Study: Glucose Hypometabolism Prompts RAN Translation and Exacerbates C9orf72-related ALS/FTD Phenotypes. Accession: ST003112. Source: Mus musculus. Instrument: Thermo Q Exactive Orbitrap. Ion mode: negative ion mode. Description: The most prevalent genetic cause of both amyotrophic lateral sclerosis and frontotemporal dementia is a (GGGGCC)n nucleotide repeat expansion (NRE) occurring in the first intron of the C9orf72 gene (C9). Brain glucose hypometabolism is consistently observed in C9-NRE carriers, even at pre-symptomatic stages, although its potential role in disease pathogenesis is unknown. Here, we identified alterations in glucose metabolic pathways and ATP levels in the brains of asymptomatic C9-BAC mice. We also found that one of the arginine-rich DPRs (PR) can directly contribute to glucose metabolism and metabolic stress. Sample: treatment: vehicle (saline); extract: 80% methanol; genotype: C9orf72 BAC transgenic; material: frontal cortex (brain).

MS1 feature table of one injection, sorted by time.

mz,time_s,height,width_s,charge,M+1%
314.905,649,4.2e4,9,-,-
163.991,649,4.1e4,10,-,-
533.136,649,3.8e4,17,-,-
276.931,649,3.4e4,26,-,-
150.886,649,3.3e4,6,-,-
105.032,649,3.3e4,7,-,-
125.001,649,3.1e4,17,-,-
365.002,649,3.0e4,6,-,-
311.912,649,3.0e4,5,-,-
258.921,649,3.0e4,22,-,-
217.071,649,2.5e4,44,-,-
199.061,649,2.2e4,17,-,-
160.040,649,2.1e4,10,-,-
330.919,650,1.9e5,10,1,30
94.925,650,1.8e5,10,-,-
246.057,650,1.4e5,11,-,-
364.985,650,1.2e5,26,-,-
136.863,650,1.1e5,22,-,-
307.114,650,9.0e4,11,-,-
312.908,650,8.7e4,11,-,-
244.023,650,8.1e4,11,-,-
133.014,650,7.7e4,93,-,-
215.033,650,5.5e4,9,-,-
336.898,650,5.3e4,17,-,-
329.922,650,5.3e4,9,-,-
245.007,650,4.4e4,12,-,-
108.902,650,4.4e4,10,-,-
175.061,650,3.9e4,37,-,-
246.020,650,3.9e4,7,-,-
152.884,650,3.8e4,7,-,-
413.080,650,3.6e4,6,-,-
252.941,650,3.5e4,6,-,-
134.025,650,2.7e4,50,-,-
139.999,650,2.6e4,25,-,-
194.955,650,2.5e4,10,-,-
138.860,650,2.4e4,9,-,-
163.004,650,2.3e4,12,-,-
74.962,650,2.2e4,15,-,-
94.990,651,1.8e5,16,-,-
134.895,651,1.5e5,15,-,-
71.014,651,1.2e5,30,-,-
184.061,651,9.8e4,55,-,-
382.996,651,8.3e4,26,-,-
167.836,651,8.0e4,11,-,-
169.834,651,7.9e4,11,-,-
96.987,651,6.4e4,17,-,-
197.808,651,6.2e4,12,-,-
210.033,651,5.4e4,45,-,-
259.093,651,5.3e4,7,-,-
346.991,651,4.2e4,14,-,-
96.922,651,4.1e4,9,-,-
176.981,651,3.6e4,12,-,-
96.995,651,3.5e4,11,-,-
213.026,651,3.1e4,28,-,-
183.006,651,2.9e4,6,-,-
199.805,651,2.8e4,11,-,-
365.999,651,2.3e4,10,-,-
127.076,651,2.1e4,22,-,-
315.877,651,2.1e4,6,-,-
116.972,652,1.7e5,21,-,-
318.076,652,1.0e5,9,-,-
118.969,652,6.8e4,21,-,-
226.904,652,4.7e4,12,-,-
461.973,652,4.4e4,10,-,-
408.992,652,4.4e4,15,-,-
362.969,652,4.1e4,28,-,-
463.969,652,3.2e4,5,-,-
323.091,652,3.1e4,7,-,-
148.033,654,1.1e5,48,-,-
471.070,654,8.7e4,10,-,-
561.111,654,5.5e4,9,-,-
389.985,654,5.3e4,17,-,-
586.178,654,5.2e4,9,-,-
378.104,654,4.8e4,9,-,-
468.958,654,4.1e4,11,-,-
243.027,654,3.4e4,7,-,-
144.006,654,3.3e4,32,-,-
293.997,654,3.3e4,11,-,-
128.040,654,2.9e4,17,-,-
450.948,654,2.8e4,15,-,-
95.976,654,2.3e4,6,-,-
89.002,654,2.1e4,13,-,-
372.970,655,1.4e5,18,-,-
294.993,655,1.3e5,13,-,-
715.100,655,1.1e5,12,1,27
313.004,655,8.2e4,19,-,-
139.007,655,7.9e4,17,-,-
688.171,655,7.7e4,7,-,-
384.060,655,4.5e4,15,-,-
300.039,655,3.6e4,24,-,-
215.056,655,3.5e4,27,-,-
371.974,655,3.4e4,24,-,-
179.045,655,3.3e4,17,-,-
419.988,655,3.1e4,7,-,-
169.062,655,3.0e4,58,-,-
444.108,655,2.8e4,10,-,-
256.236,655,2.7e4,50,-,-
140.046,655,2.4e4,21,-,-
78.957,655,1.9e4,8,-,-
305.045,656,1.3e5,24,-,-
401.057,656,1.3e5,22,-,-
379.015,656,9.0e4,12,-,-
597.998,656,7.7e4,8,-,-
520.072,656,6.6e4,10,-,-
444.033,656,6.4e4,11,-,-
579.987,656,6.4e4,10,-,-
384.029,656,2.3e4,6,-,-
92.975,656,2.3e4,19,-,-
169.050,656,1.9e4,22,-,-
876.185,657,8.5e4,10,1,39
86.516,657,6.1e4,11,-,-
587.080,657,6.0e4,10,-,-
753.085,657,5.9e4,7,-,-
616.059,657,4.8e4,8,-,-
281.015,657,4.2e4,21,-,-
898.167,657,3.2e4,7,-,-
172.001,657,2.9e4,27,-,-
537.099,657,2.7e4,10,-,-
565.098,657,2.6e4,6,-,-
78.959,658,4.4e4,15,-,-
228.064,658,3.2e4,12,-,-
191.010,658,2.4e4,10,-,-
185.118,658,2.3e4,19,-,-
189.040,658,2.2e4,19,-,-
249.055,660,6.9e4,15,-,-
299.024,660,6.2e4,12,-,-
556.093,660,6.2e4,10,-,-
268.930,660,5.5e4,10,-,-
345.883,660,4.6e4,11,3,62
122.985,660,4.5e4,12,-,-
159.030,660,3.3e4,49,-,-
402.060,660,3.3e4,13,-,-
712.188,660,2.8e4,6,-,-
542.114,660,2.3e4,5,-,-
103.059,660,1.8e4,6,-,-
244.059,660,1.7e4,12,-,-
254.933,661,2.0e5,13,-,-
78.919,661,1.8e5,15,-,-
428.058,661,1.6e5,10,-,-
633.123,661,5.7e4,10,-,-
230.114,661,4.3e4,10,-,-
294.029,661,3.8e4,15,-,-
161.035,661,2.8e4,48,-,-
611.125,661,2.6e4,6,-,-
291.027,661,2.2e4,15,-,-
139.999,661,1.9e4,11,-,-
80.917,662,1.7e5,13,-,-
271.960,662,1.0e5,16,-,-
131.091,662,5.2e4,50,-,-
154.027,662,4.6e4,10,-,-
324.083,662,3.1e4,11,-,-
425.146,662,2.9e4,8,-,-
178.815,663,7.7e4,11,-,-
332.859,663,5.0e4,17,-,-
330.861,663,4.7e4,16,-,-
140.919,663,4.6e4,13,-,-
142.917,663,3.7e4,8,-,-
255.881,663,3.6e4,11,-,-
253.883,663,3.6e4,13,-,-
224.763,663,2.8e4,5,-,-
321.046,663,2.7e4,16,-,-
126.056,663,2.4e4,15,-,-
202.026,663,2.2e4,12,-,-
143.021,663,2.0e4,18,-,-
230.067,664,1.6e5,11,-,-
269.962,664,1.2e5,15,-,-
334.126,664,7.6e4,11,-,-
176.817,664,5.0e4,11,-,-
180.813,664,4.3e4,8,-,-
836.205,664,4.1e4,7,-,-
158.046,664,4.0e4,49,-,-
222.765,664,3.5e4,7,-,-
245.078,664,2.9e4,8,-,-
185.045,664,2.5e4,46,-,-
72.574,664,2.3e4,5,-,-
271.105,664,2.2e4,15,-,-
168.066,664,2.1e4,11,-,-
388.001,666,1.7e5,8,-,-
386.003,666,1.6e5,8,-,-
489.142,666,1.3e5,12,-,-
675.121,666,7.8e4,10,-,-
306.215,666,7.3e4,7,-,-
593.144,666,7.1e4,8,-,-
333.049,666,4.7e4,11,-,-
171.077,666,3.0e4,48,-,-
364.035,666,2.9e4,10,-,-
119.031,666,2.5e4,8,-,-
128.040,666,2.3e4,6,-,-
185.057,666,2.2e4,12,-,-
235.953,666,2.0e4,6,-,-
142.014,666,2.0e4,15,-,-
378.098,666,1.9e4,10,-,-
178.050,666,1.8e4,13,-,-
496.088,667,1.4e5,7,-,-
498.104,667,1.3e5,8,1,19
431.091,667,9.0e4,12,-,-
288.066,667,7.3e4,13,-,-
304.061,667,6.2e4,13,-,-
511.124,667,3.7e4,8,-,-
137.003,667,3.5e4,25,-,-
154.947,667,3.3e4,15,-,-
516.114,667,3.0e4,6,-,-
129.092,667,2.9e4,36,-,-
312.937,667,2.7e4,10,-,-
152.072,667,2.4e4,15,-,-
258.921,667,2.0e4,13,-,-
201.040,667,1.9e4,12,-,-
272.089,668,1.6e5,13,1,17
125.900,668,1.1e5,12,-,-
76.521,668,9.8e4,11,-,-
321.087,668,7.3e4,37,-,-
796.226,668,6.5e4,8,1,37
391.020,668,4.1e4,16,-,-
132.982,668,3.7e4,18,-,-
150.056,668,3.0e4,48,-,-
254.078,668,3.0e4,6,-,-
174.954,668,2.8e4,15,-,-
111.045,668,2.4e4,14,-,-
192.066,668,2.4e4,29,-,-
129.031,668,2.2e4,17,-,-
159.102,668,2.2e4,18,-,-
942.225,668,1.8e4,7,-,-
324.093,669,8.1e4,11,-,-
344.032,669,5.1e4,12,-,-
86.025,669,3.9e4,22,-,-
205.071,669,3.1e4,21,-,-
213.026,669,3.0e4,17,-,-
490.146,669,2.4e4,6,-,-
182.046,669,2.4e4,21,-,-
818.207,669,2.3e4,8,-,-
115.051,669,2.2e4,23,-,-
119.001,669,2.1e4,28,-,-
203.023,669,2.0e4,11,-,-
306.219,671,7.2e4,13,-,-
100.985,671,3.4e4,10,-,-
410.050,671,2.9e4,11,-,-
211.001,672,9.4e4,16,-,-
159.066,672,7.3e4,60,-,-
404.053,672,3.0e4,12,-,-
481.100,673,9.6e4,10,-,-
386.066,673,9.6e4,11,-,-
522.087,673,9.3e4,14,-,-
320.011,673,6.1e4,6,-,-
657.124,673,5.0e4,10,-,-
127.897,673,5.0e4,19,-,-
109.029,673,3.3e4,19,-,-
139.051,673,3.2e4,12,-,-
212.998,673,3.1e4,7,-,-
158.127,673,2.7e4,18,-,-
234.158,673,2.5e4,13,-,-
128.072,673,2.5e4,19,-,-
166.022,673,2.3e4,17,-,-
299.038,674,1.6e5,14,-,-
497.093,674,6.6e4,8,-,-
149.024,674,4.9e4,36,-,-
280.103,674,4.2e4,7,-,-
337.089,674,3.7e4,15,-,-
357.976,674,3.6e4,8,-,-
493.109,674,3.2e4,5,-,-
216.013,675,1.1e5,36,-,-
475.111,675,1.0e5,8,-,-
116.934,675,9.0e4,29,-,-
540.993,675,4.2e4,5,-,-
347.025,675,3.6e4,12,-,-
296.942,675,3.3e4,14,-,-
650.215,677,6.0e4,9,-,-
234.033,677,4.3e4,20,-,-
258.061,677,3.9e4,9,-,-
434.953,677,1.9e4,6,-,-
137.035,678,1.1e5,220,-,-
175.051,678,1.0e5,11,-,-
236.005,678,1.0e5,20,-,-
329.112,678,1.0e5,9,-,-
146.065,678,7.3e4,13,-,-
146.028,678,5.4e4,11,-,-
453.015,678,2.0e4,7,-,-
122.025,679,1.8e5,25,-,-
504.090,679,1.5e5,14,-,-
125.900,679,9.6e4,38,-,-
278.002,679,7.1e4,14,-,-
514.996,679,6.9e4,8,-,-
419.009,679,6.2e4,11,-,-
360.034,679,5.3e4,13,-,-
526.072,679,4.4e4,12,-,-
254.999,679,2.4e4,9,-,-
127.998,679,2.1e4,6,-,-
330.979,680,1.9e5,19,-,-
320.062,680,1.4e5,15,-,-
127.003,680,1.2e5,11,-,-
337.063,680,1.1e5,17,-,-
174.708,680,1.0e5,18,-,-
349.041,680,8.7e4,19,-,-
145.805,680,8.0e4,8,-,-
244.023,680,7.9e4,9,-,-
372.031,680,6.6e4,8,-,-
250.056,680,6.5e4,12,-,-
152.035,680,5.8e4,77,-,-
87.766,680,2.6e4,13,-,-
535.076,680,2.6e4,7,-,-
113.024,681,1.9e5,25,-,-
393.013,681,1.9e5,9,1,13
393.048,681,1.5e5,19,-,-
137.024,681,1.4e5,377,-,-
436.023,681,1.3e5,9,-,-
330.063,681,1.3e5,8,-,-
375.002,681,1.3e5,8,-,-
201.021,681,1.0e5,11,-,-
374.053,681,1.0e5,11,-,-
293.099,681,7.4e4,11,-,-
357.027,681,6.4e4,12,-,-
513.094,681,6.2e4,8,-,-
331.055,681,5.5e4,12,-,-
89.763,681,2.6e4,11,-,-
317.057,681,2.3e4,11,-,-
86.000,681,2.0e4,17,-,-
100.012,681,1.8e4,13,-,-
323.081,682,1.4e5,14,-,-
362.050,682,8.0e4,5,-,-
146.289,682,7.7e4,13,-,-
83.014,682,6.3e4,9,-,-
542.073,682,6.3e4,7,-,-
244.013,682,5.9e4,9,-,-
391.032,682,5.6e4,15,-,-
679.193,682,5.4e4,11,-,-
331.046,682,5.0e4,13,-,-
153.019,682,4.8e4,8,-,-
343.052,682,2.9e4,12,-,-
238.020,684,1.7e5,19,-,-
146.025,684,8.0e4,5,-,-
257.028,684,7.3e4,12,-,-
193.014,684,6.3e4,15,-,-
124.004,685,7.3e4,410,-,-
184.061,685,5.5e4,38,-,-
357.134,685,4.4e4,6,-,-
334.071,685,2.0e4,10,-,-
487.100,686,1.5e5,11,-,-
127.003,686,8.9e4,35,-,-
265.020,687,1.2e5,21,-,-
634.153,687,9.3e4,10,-,-
563.183,687,8.3e4,31,-,-
173.045,687,7.6e4,51,-,-
378.104,687,7.3e4,6,-,-
115.076,687,5.5e4,10,-,-
276.036,687,5.4e4,19,-,-
354.064,687,5.1e4,11,-,-
663.131,687,4.2e4,7,-,-
254.006,687,4.1e4,19,-,-
341.051,687,3.6e4,14,-,-
392.051,687,3.2e4,19,-,-
127.998,687,2.3e4,34,-,-
100.985,687,1.9e4,5,-,-
355.979,688,8.1e4,20,-,-
503.161,688,7.4e4,11,-,-
478.131,688,5.6e4,6,-,-
129.031,688,3.1e4,18,-,-
330.044,690,1.6e5,7,-,-
295.093,690,2.9e4,7,-,-
149.945,690,2.0e4,12,-,-
456.085,691,7.2e4,5,-,-
323.047,691,6.3e4,7,-,-
102.028,691,5.1e4,16,-,-
369.056,691,4.9e4,8,-,-
337.078,691,3.9e4,7,-,-
272.089,691,3.4e4,13,-,-
564.186,691,3.1e4,11,-,-
245.078,691,3.0e4,11,-,-
256.236,691,1.9e4,12,-,-
157.087,692,6.3e4,34,-,-
441.051,692,5.8e4,7,-,-
620.137,692,5.2e4,7,-,-
256.991,692,5.2e4,7,-,-
394.098,692,4.6e4,11,-,-
137.986,692,4.1e4,31,-,-
343.117,692,3.8e4,11,-,-
132.982,692,3.3e4,5,-,-
284.089,692,2.9e4,13,-,-
636.199,693,1.2e5,8,-,-
132.020,693,1.2e5,10,-,-
306.047,693,8.6e4,7,-,-
461.096,693,5.8e4,11,-,-
121.039,693,5.8e4,45,-,-
309.031,693,5.4e4,12,-,-
122.033,693,5.0e4,27,-,-
154.051,693,4.9e4,33,-,-
267.072,693,4.8e4,14,-,-
138.031,693,3.1e4,35,-,-
383.550,693,2.1e4,7,-,-
220.028,693,2.0e4,8,-,-
125.024,694,1.2e5,18,-,-
265.067,694,1.1e5,10,-,-
239.093,694,1.0e5,10,-,-
766.107,694,9.5e4,13,-,-
125.035,694,7.3e4,37,-,-
179.119,694,6.0e4,13,-,-
442.972,694,5.8e4,10,-,-
269.088,694,5.2e4,12,-,-
229.998,694,5.0e4,11,-,-
87.020,694,4.6e4,39,-,-
161.035,694,4.1e4,11,-,-
206.030,694,3.7e4,12,-,-
